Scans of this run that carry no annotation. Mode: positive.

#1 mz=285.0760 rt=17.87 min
285.0770/999,282.7865/27,259.0894/74,181.2350/24,123.9958/16,118.0542/16,117.9081/11,116.9816/7,107.0789/48,101.0650/46

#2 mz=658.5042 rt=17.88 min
658.4959/931,656.2508/96,641.4642/39,613.8351/39,606.3018/73,600.9252/75,595.8364/75,547.1418/39,519.2608/39,515.3669/45,502.8524/50,462.1036/37,460.2783/440,459.4832/39,459.2719/999,456.9741/70,454.8454/58,425.7623/45,415.2545/123,376.9244/56,374.7857/42,371.2192/139,347.1677/45,336.3036/53,309.2142/45,283.2363/70,184.0558/50,104.1036/47

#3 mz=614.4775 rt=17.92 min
614.4799/289,597.4487/26,594.1771/23,583.2988/23,561.2752/48,554.7634/24,553.2809/46,551.3176/29,521.5386/22,471.1321/23,437.8798/26,425.2889/29,421.1429/21,417.2327/22,416.2428/140,415.2461/999,413.2611/27,373.1842/29,371.2062/25,353.2128/21,341.3045/53,338.2737/22,337.2818/102,335.9886/26,327.2001/63,302.1234/28,283.1655/27,109.0048/33

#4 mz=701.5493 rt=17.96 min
701.5393/999,645.7312/41,608.9301/39,602.4860/39,563.5588/35,561.4930/45,541.1318/38,522.5287/39,519.4120/55,504.3199/78,503.3109/107,500.4923/42,480.3771/37,423.2769/36,378.9430/51,340.0735/46,339.2935/46,337.2727/40,327.1940/34,310.2934/50,264.2549/34,184.0730/146,154.0324/40,125.0011/209,109.0966/44,104.0973/49,97.0650/40,86.0884/36

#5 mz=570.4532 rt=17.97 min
570.4567/317,568.0939/67,567.2766/50,556.4524/53,554.8430/44,553.4164/76,527.3315/44,505.3153/46,478.8788/47,442.2935/54,420.8541/60,414.8849/80,404.9268/60,400.3844/64,373.2232/69,372.2182/279,371.2243/999,344.8211/50,327.2045/100,320.0084/64,315.2824/46,294.2316/69,184.0673/54,177.1298/46,133.0839/64,124.9954/82,119.0814/75,109.0958/50

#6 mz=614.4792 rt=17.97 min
614.4778/352,610.7289/64,597.4644/72,590.9600/45,562.3635/59,454.8973/50,447.9681/62,416.2516/98,415.2520/999,385.2647/55,373.1625/52,371.2195/138,369.8032/58,362.8535/52,342.8027/49,341.0667/41,338.2616/92,337.4006/57,337.2704/246,332.0377/61,327.1974/66,326.1024/53,324.0008/50,317.0466/44,313.2777/52,302.0711/45,125.0009/43,98.9751/72

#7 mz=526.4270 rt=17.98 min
526.4272/193,524.3801/45,523.6902/36,509.3952/48,508.3531/40,506.3768/60,478.9742/35,460.7889/61,443.3177/50,430.2277/39,418.1809/52,387.0951/43,378.2623/57,366.9669/37,351.1143/35,343.1205/44,339.2826/74,337.2540/54,329.1909/126,328.2021/89,327.1947/999,292.0947/42,287.1988/45,283.1651/63,271.0409/46,133.0976/49,110.0572/45,106.0591/73

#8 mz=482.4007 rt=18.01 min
465.3657/119,464.4065/89,432.9388/72,432.1795/72,431.2160/66,429.3470/89,422.0443/72,403.3693/68,401.3341/70,383.3501/66,369.1506/54,368.9807/70,350.1475/97,341.3776/115,334.1541/84,324.1322/192,322.0744/47,319.2339/84,284.9430/49,284.1791/216,283.1738/999,280.0207/80,274.0789/80,265.2838/72,262.1012/80,134.0878/74,133.0832/107,106.0587/80

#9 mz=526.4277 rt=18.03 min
526.4330/71,524.3469/100,523.6030/111,511.6158/71,497.8221/100,451.1939/90,449.7110/73,437.1076/73,411.1980/88,387.2411/139,355.1453/143,354.9592/71,350.8912/71,349.8901/81,343.1308/64,340.2820/101,339.9311/66,339.2816/64,328.2167/69,327.1944/999,327.0309/83,320.8319/69,315.0888/79,155.0838/83,152.1405/81,134.0896/96,133.0739/77,104.0956/169

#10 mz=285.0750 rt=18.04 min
285.0750/999,257.8503/19,257.0653/47,241.0594/47,169.0034/64,147.1607/10,127.0103/24,125.0224/42,123.0018/53,118.0623/69,117.0506/40,116.0490/89,113.0177/54,105.0496/41,104.0844/9,95.0833/41,92.0052/9,89.0266/18

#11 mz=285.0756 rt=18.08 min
285.0772/999,257.1727/41,257.0769/98,255.0543/47,138.0103/33,127.0081/63,123.0092/11,121.0408/31,119.0861/49,118.0603/46,116.0486/7,113.0148/30,111.0064/60,104.0460/55

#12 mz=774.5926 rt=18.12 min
774.5891/999,771.8194/27,771.5795/22,760.4174/35,759.6155/45,757.5900/38,609.8052/32,601.3732/31,575.5015/33,541.2747/25,530.0994/23,528.3545/41,451.7490/32,442.2019/40,422.8305/32,393.1935/42,392.2746/40,388.2713/27,387.2852/60,362.9124/20,330.2655/38,329.1823/31,323.8882/61,315.0847/36,284.0149/43,184.0838/44,157.0228/34,124.9951/58

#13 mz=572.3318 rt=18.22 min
572.3318/999,570.4577/57,570.1929/69,556.4130/41,553.4331/88,541.3374/71,526.3616/59,507.9262/71,506.4151/51,503.2986/41,489.8859/69,445.3503/110,423.3661/79,418.9231/49,409.3780/59,403.3319/39,372.2185/57,371.7382/59,371.2245/161,346.0090/90,301.0614/77,277.1990/77,266.0460/53,184.0720/179,124.9949/313,106.0779/90,104.0962/83,98.9742/116

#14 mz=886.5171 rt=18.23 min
870.5616/422,869.5165/599,842.7571/733,802.9005/400,802.3433/621,799.7185/799,780.9350/755,780.5219/444,766.4744/755,702.3412/444,660.7505/599,656.3041/422,591.2399/533,589.2925/488,570.5363/688,548.5595/688,537.2648/821,502.3261/932,499.6622/488,489.0417/466,470.1422/577,429.8429/866,422.4803/488,417.1138/888,305.9851/888,295.0375/955,281.1469/999,267.9832/799

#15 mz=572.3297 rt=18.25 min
570.4491/409,557.8776/278,554.4281/262,530.4871/368,528.0243/393,526.2301/229,517.1095/319,491.1299/245,481.7873/303,475.0584/245,448.1367/344,445.2853/287,441.2381/442,429.8366/295,415.8185/262,398.9674/426,390.2722/229,383.3268/287,371.2180/475,369.2776/245,339.2199/393,327.1902/262,193.8065/278,166.9992/442,133.1083/409,124.9969/999,117.0734/368,98.9745/245

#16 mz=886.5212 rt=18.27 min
876.9860/211,871.4918/555,870.5260/400,869.5147/178,834.5902/255,824.5312/322,808.5892/733,804.5452/333,789.6116/266,754.5847/411,753.6000/344,720.5972/411,678.0386/300,592.2417/466,591.2867/200,565.3513/189,535.2282/278,522.3092/233,506.3534/588,468.1729/400,365.3498/533,365.0101/488,317.0868/333,282.0139/400,268.0546/255,261.7262/266,107.0931/444,104.0969/999

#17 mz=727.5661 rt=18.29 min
727.5656/999,725.6870/107,725.5811/73,724.5296/159,709.4561/61,708.5020/64,701.4216/64,699.6960/79,614.3105/98,607.9071/84,586.4875/75,585.4750/168,552.2109/109,547.3281/64,546.4271/91,486.2708/75,479.0106/111,465.3000/59,389.1275/86,363.0513/64,337.2677/186,308.0323/59,299.2755/68,283.2537/86,184.0664/107,124.9987/268,104.0979/89,98.9773/75

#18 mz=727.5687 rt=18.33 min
725.5350/333,714.5417/300,708.4501/398,666.5225/325,635.0199/349,628.5544/325,594.3193/341,585.4876/341,580.3359/349,578.8945/284,537.1873/349,535.1537/349,514.1144/374,489.2307/366,441.9687/317,391.3140/268,390.2753/284,385.0770/374,364.0951/333,341.3576/317,339.2871/317,337.2661/260,269.9843/309,185.1550/406,184.0742/349,124.9952/999,104.1166/374,95.0794/300

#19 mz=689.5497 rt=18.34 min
689.5413/999,686.3959/49,671.5070/115,658.4171/87,605.7711/70,582.8055/49,549.7783/54,545.4399/74,543.2676/76,502.3456/72,502.1401/56,490.9768/78,479.1541/124,458.9401/95,458.0643/51,452.0253/70,421.0880/87,371.1538/76,355.1130/82,343.8618/64,285.0104/74,267.9952/51,184.0703/185,124.9987/95,119.0856/78,116.9687/60,115.0742/93,107.0779/87

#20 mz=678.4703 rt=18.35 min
678.4614/999,676.4563/180,675.4662/20,644.9745/25,635.1301/17,633.2214/18,618.2337/14,601.9279/19,600.4173/14,580.6655/20,571.9760/12,568.1089/14,563.4313/14,558.7427/19,534.1142/28,509.8950/16,497.2202/27,478.4797/19,373.3465/21,335.1416/20,326.1859/22,184.0693/21,166.0176/23,129.1150/21,124.9984/135,113.0451/12,104.0959/15,98.9808/50

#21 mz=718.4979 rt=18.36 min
718.4937/999,716.7054/13,716.4840/165,715.6990/15,715.5942/13,714.2375/29,669.3955/14,640.4329/13,631.2154/19,623.0232/12,592.5829/15,592.0111/12,588.6521/13,575.0975/16,574.4979/17,573.4084/15,487.0064/18,471.2013/14,444.2966/18,428.2005/17,427.3040/18,337.1436/14,184.0883/20,124.9902/69,113.1243/20,104.1110/21,98.9801/20,86.0898/23

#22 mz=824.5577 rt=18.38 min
822.1440/451,767.4634/568,765.4313/509,737.9922/509,732.5511/627,730.4259/431,726.0677/823,680.4941/607,672.7116/686,642.6561/568,641.8853/451,586.5013/490,569.2332/803,568.2814/705,549.5450/999,540.4579/823,528.2632/803,516.7645/823,504.7631/451,470.2428/411,443.2363/529,436.2838/686,431.2468/529,427.2273/901,324.7929/431,305.9764/686,284.0018/764,125.0012/431

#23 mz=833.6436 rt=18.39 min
816.5834/295,815.5203/464,808.8937/521,808.6019/281,805.4742/366,800.3841/773,795.5747/506,786.5641/366,778.2935/352,774.5978/338,700.4330/830,651.7433/999,651.5638/984,650.6794/436,650.5692/309,640.8041/338,625.5829/563,598.2043/521,575.4928/380,567.2943/324,547.2087/577,540.2953/478,535.4410/394,525.2771/394,306.8028/281,283.9947/366,263.2610/464,104.0990/464

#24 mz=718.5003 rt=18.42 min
718.5011/999,716.7480/30,716.4733/245,715.7543/18,715.4841/32,713.9997/15,712.5301/13,679.4838/18,668.4413/16,663.0802/13,658.6359/22,601.5076/27,575.4705/26,574.4852/21,566.3914/25,555.9761/13,510.4753/15,504.2593/26,503.2969/15,446.8927/15,360.8815/23,295.0097/24,285.0630/16,198.8698/14,184.0717/106,124.9931/81,104.1100/43,98.9768/64

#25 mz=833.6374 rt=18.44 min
811.6544/870,800.3682/467,775.7562/645,775.5813/999,774.0477/742,730.7307/564,700.4587/967,653.5745/484,651.5378/967,629.5776/532,618.3378/451,586.6251/661,576.5201/387,575.7430/419,575.4630/467,524.3775/725,508.8835/693,508.4076/757,507.3297/693,506.3482/564,492.2544/580,444.2257/757,311.9818/709,309.1130/564,279.3262/645,137.1267/774,107.1142/532,92.9472/403

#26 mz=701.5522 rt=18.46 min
701.5455/999,683.5687/57,641.5491/71,607.7826/64,607.5340/56,606.8279/73,588.3186/56,563.5207/62,512.3629/67,504.4247/76,503.3096/56,493.0523/66,439.3252/54,419.0370/71,415.2681/64,381.9610/56,373.1110/66,364.2536/73,353.3075/66,342.0120/71,341.2903/71,339.2878/81,301.0641/61,268.1767/71,261.1211/66,184.0676/307,124.9969/208,115.0464/81

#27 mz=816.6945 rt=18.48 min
809.5650/620,808.6677/414,806.5554/999,799.3849/241,786.5515/230,786.1044/299,785.6669/230,784.5522/436,783.7308/391,782.8524/230,781.3464/356,774.3168/356,771.4386/310,760.5729/414,758.4725/264,701.8058/310,683.5776/402,611.5491/310,610.5890/241,548.5496/241,518.3759/322,416.8937/230,370.9609/253,323.0318/356,322.0527/436,302.0862/276,282.0290/494,184.0744/414

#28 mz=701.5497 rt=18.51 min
701.5488/999,699.4906/219,698.4775/97,684.2131/59,683.5235/133,669.4927/56,649.8289/57,647.2532/66,602.4820/59,550.9514/70,549.4238/52,528.9067/52,519.5425/86,519.3917/75,504.2982/95,503.2978/70,473.8825/77,459.2688/66,401.1890/54,375.2128/52,364.2501/70,349.2071/86,339.2762/59,338.2732/77,184.0937/70,124.9990/234,112.1226/86,98.9763/74

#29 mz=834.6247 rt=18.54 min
820.5024/565,806.5465/754,786.5844/603,775.5037/622,774.4462/584,771.8198/659,700.4956/735,699.4183/622,651.5560/547,614.6541/622,604.5686/565,578.4309/603,577.4841/641,576.4933/528,575.5100/980,564.2708/509,541.6938/867,514.1602/698,456.1886/565,444.2561/698,387.0617/509,377.1870/716,373.1437/509,370.3065/679,363.9355/584,324.0041/773,107.0966/999,95.0943/659

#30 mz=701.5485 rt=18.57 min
701.5403/999,698.3740/66,685.7019/60,683.5350/64,664.0010/66,663.7918/76,642.3664/89,625.1229/76,613.3584/66,561.5110/140,560.5222/85,555.7422/100,545.8494/93,482.8750/66,480.1017/79,462.2924/70,425.3256/74,389.0013/66,385.2837/79,380.4567/74,364.2568/81,350.2921/62,313.2513/70,184.0568/102,139.0808/98,124.9930/83,104.1092/62,98.9764/96

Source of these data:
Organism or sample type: Homo sapiens
Instrument: micrOTOF-Q II
Material: blood
Extract: acetonitrile-methanol (1:1)
Method: reverse phase C18, ESI positive, micrOTOF-Q II
Clinical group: COVID-19 (SARS-CoV-2), hospitalized
Dataset: Randomized clinical trial for the treatment of moderate to severe cases of the disease caused by the new coronavirus-2019 with chloroquine and placebo versus chloroquine and colchicine
